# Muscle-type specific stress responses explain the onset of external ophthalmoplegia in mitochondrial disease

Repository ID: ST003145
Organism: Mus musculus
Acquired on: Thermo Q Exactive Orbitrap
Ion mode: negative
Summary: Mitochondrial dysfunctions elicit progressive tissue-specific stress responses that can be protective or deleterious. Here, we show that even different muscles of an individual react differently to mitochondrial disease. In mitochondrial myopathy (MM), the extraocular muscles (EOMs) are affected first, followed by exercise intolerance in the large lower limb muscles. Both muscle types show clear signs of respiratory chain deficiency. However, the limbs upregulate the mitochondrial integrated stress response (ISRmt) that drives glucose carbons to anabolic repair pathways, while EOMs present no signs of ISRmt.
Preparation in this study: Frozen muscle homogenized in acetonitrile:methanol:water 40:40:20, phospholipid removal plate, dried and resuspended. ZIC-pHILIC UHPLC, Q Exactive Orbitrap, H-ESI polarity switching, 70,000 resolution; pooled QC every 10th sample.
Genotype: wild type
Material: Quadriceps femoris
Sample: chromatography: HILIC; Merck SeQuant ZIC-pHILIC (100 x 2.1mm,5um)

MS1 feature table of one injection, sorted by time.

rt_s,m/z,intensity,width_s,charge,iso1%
483,60.981,3.2e6,7,-,-
483,220.887,2.2e6,55,-,-
484,320.844,6.5e5,33,-,-
485,61.018,5.2e5,12,-,-
485,276.854,4.7e5,32,-,-
485,222.098,4.2e5,10,-,-
488,105.020,1.3e6,13,-,-
488,237.125,2.2e5,10,-,-
490,96.970,4.1e5,26,-,-
490,139.979,3.1e5,7,-,-
490,117.963,2.0e5,14,-,-
491,61.006,6.8e6,8,-,-
491,154.915,2.7e6,19,-,-
491,160.953,2.9e5,9,-,-
492,128.072,4.0e5,9,-,-
492,74.968,2.5e5,11,-,-
494,179.056,3.0e5,9,-,-
494,222.885,2.4e5,12,-,-
495,103.041,3.9e5,18,-,-
496,420.800,3.7e5,23,-,-
496,144.975,3.4e5,13,-,-
496,129.020,3.2e5,16,-,-
496,168.007,2.9e5,14,-,-
497,376.119,3.8e5,11,-,-
497,85.030,2.7e5,9,-,-
498,698.690,3.0e5,9,-,-
499,60.995,8.6e6,5,-,-
499,61.006,8.6e6,5,-,-
499,60.011,5.3e5,13,-,-
501,128.035,3.7e5,30,-,-
502,168.078,4.0e5,6,-,-
503,101.061,3.9e5,144,-,-
503,253.093,3.2e5,9,-,-
504,96.990,2.6e5,13,-,-
505,61.012,7.1e5,13,-,-
505,160.946,3.3e5,12,-,-
505,420.800,3.1e5,10,-,-
509,114.056,6.0e6,5,1,7
510,391.572,1.0e6,6,-,-
511,160.953,3.9e5,24,-,-
512,60.981,5.4e6,6,-,-
512,784.154,3.5e5,9,-,-
512,163.061,3.5e5,17,-,-
513,61.005,4.1e6,5,-,-
513,143.108,3.0e5,16,-,-
513,91.668,2.0e5,13,-,-
515,151.061,1.8e6,12,-,-
515,536.730,1.8e6,43,-,-
515,474.730,9.8e5,50,-,-
515,598.731,9.1e5,29,-,-
515,294.826,6.2e5,50,-,-
515,612.644,4.4e5,14,-,-
515,676.644,4.4e5,39,-,-
515,74.968,3.1e5,20,-,-
516,60.995,5.2e6,5,-,-
516,59.014,2.9e6,30,-,-
516,300.860,1.0e6,99,-,-
516,636.689,9.9e5,40,-,-
516,97.984,9.0e5,87,-,-
516,183.965,8.4e5,86,-,-
516,376.772,8.2e5,52,-,-
517,360.862,6.0e5,51,-,-
517,199.909,4.2e5,56,-,-
517,576.685,3.0e5,27,-,-
518,78.919,5.8e5,9,-,-
518,698.690,4.2e5,36,-,-
518,80.917,4.1e5,19,-,-
518,218.914,4.0e5,66,-,-
518,172.926,3.2e5,9,-,-
519,292.828,2.1e6,53,-,-
519,674.646,7.3e5,42,-,-
519,75.009,4.8e5,17,-,-
519,500.772,4.3e5,46,-,-
519,115.040,2.7e5,8,-,-
520,338.816,2.3e6,51,-,-
520,262.904,5.3e5,12,-,-
520,736.645,4.7e5,45,-,-
522,292.544,5.0e6,9,2,33
522,260.906,2.1e6,91,-,-
522,162.948,1.7e6,90,-,-
522,624.054,1.4e6,10,1,23
522,134.047,8.1e5,9,-,-
522,161.953,6.5e5,43,-,-
522,138.992,6.5e5,58,-,-
522,724.012,5.4e5,6,-,-
523,586.097,3.5e6,10,1,19
523,498.774,1.2e6,55,-,-
523,198.901,3.1e5,7,-,-
524,216.916,1.9e6,92,-,-
524,60.987,1.2e6,8,-,-
524,119.002,1.1e6,65,-,-
524,505.730,3.1e5,7,-,-
524,85.030,2.8e5,23,-,-
524,71.014,2.7e5,7,-,-
525,538.728,9.1e5,35,-,-
525,574.687,5.5e5,48,-,-
525,60.955,4.5e5,35,-,-
525,537.730,3.3e5,15,-,-
525,337.821,3.3e5,12,-,-
526,238.859,4.4e6,92,-,-
